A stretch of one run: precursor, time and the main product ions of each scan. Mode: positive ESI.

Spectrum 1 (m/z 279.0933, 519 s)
56.947:32 87.087:22 90.955:15 115.129:7 121.051:8 137.023:13 142.032:9 148.996:100 158.922:12 166.957:34 171.865:14 173.159:9 179.119:18 190.087:13 195.144:64 201.177:17 205.085:10 216.156:8 219.127:58 223.033:100 233.064:45 250.905:64 251.251:26

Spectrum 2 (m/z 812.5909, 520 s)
184.090:100 185.157:3 768.693:76 812.589:12

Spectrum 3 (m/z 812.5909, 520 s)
524.887:3 540.608:11 551.021:5 552.478:9 556.282:3 591.972:5 599.736:3 608.782:4 676.738:17 686.971:3 725.567:21 744.618:10 752.606:6 756.847:3 766.343:6 768.637:100 769.479:3 770.414:4 777.443:5 789.382:3 789.764:4 794.643:6 795.627:5

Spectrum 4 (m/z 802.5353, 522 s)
146.914:15 271.032:3 331.161:2 441.293:2 524.443:2 525.085:2 575.396:3 597.557:8 597.939:2 617.486:3 619.185:5 619.533:31 619.860:1 620.443:2 743.498:34 744.124:2 744.529:2 802.541:100

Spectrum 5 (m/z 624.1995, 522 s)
223.050:23 280.988:6 284.954:21 293.047:60 295.140:3 297.081:11 299.017:26 327.169:3 334.727:4 337.419:3 355.071:100 367.123:33 371.122:79 372.922:3 419.834:3 427.162:6 441.075:5 501.289:4 589.237:15

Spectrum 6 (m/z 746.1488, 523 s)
148.993:16 184.046:9 220.851:9 223.099:47 224.995:13 280.998:29 297.112:32 299.043:35 344.836:18 400.960:28 415.082:100 427.796:8 431.259:12 431.810:11 461.209:8 465.059:11 469.419:16 475.871:8 489.129:90 505.271:9 534.998:11 549.123:14 553.071:8 561.444:87 565.725:8 622.983:13 656.657:9 710.948:16

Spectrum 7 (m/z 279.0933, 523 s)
91.094:1 100.885:1 148.984:11 162.932:1 165.109:1 167.063:5 172.824:1 176.967:2 195.173:8 205.201:1 208.784:3 219.128:6 223.098:8 232.996:5 236.870:1 251.001:20 279.097:100

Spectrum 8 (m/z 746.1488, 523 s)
281.037:14 296.927:9 326.908:15 355.111:10 400.768:9 401.105:19 405.134:7 415.003:80 415.932:5 430.774:11 431.122:23 433.102:6 489.112:72 490.119:12 505.095:19 507.039:26 561.554:100 609.652:15 621.652:6 622.669:5 622.987:7 638.973:37 664.222:5 697.107:6 711.183:28 711.662:14 728.547:17 729.361:33

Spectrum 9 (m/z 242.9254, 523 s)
85.007:12 99.064:20 107.023:88 118.867:12 129.056:13 142.936:11 152.040:14 155.863:35 159.057:30 159.875:40 178.026:100 180.229:19 181.989:23 182.897:8 183.229:13 189.909:12 197.097:34 198.215:8 200.854:30 201.991:39 205.228:24 206.092:9 225.248:19 225.861:85

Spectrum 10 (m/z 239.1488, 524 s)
73.019:7 89.104:100 90.943:14 94.993:7 133.062:41 162.909:10 202.873:13 206.943:13 221.183:33

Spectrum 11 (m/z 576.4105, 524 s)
86.999:12 89.026:16 133.113:21 210.774:13 247.036:7 259.235:8 260.881:8 277.253:21 304.837:19 324.935:16 344.800:14 354.971:21 358.163:13 360.091:10 372.894:14 404.051:9 447.259:10 490.257:8 491.878:15 515.255:17 558.529:12 559.425:100 559.905:7

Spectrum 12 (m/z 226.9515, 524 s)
84.960:6 90.976:100 125.986:12 143.997:6 147.092:3 147.105:6 147.112:7 147.119:4 158.964:22

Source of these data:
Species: Komagataella phaffii
Acquired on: Orbitrap ID-X
Sample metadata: material: yeast cells; method: reverse phase, positive mode, MSn (MS3) on Orbitrap ID-X
Study: Komagataella phaffii lipids RP IDX
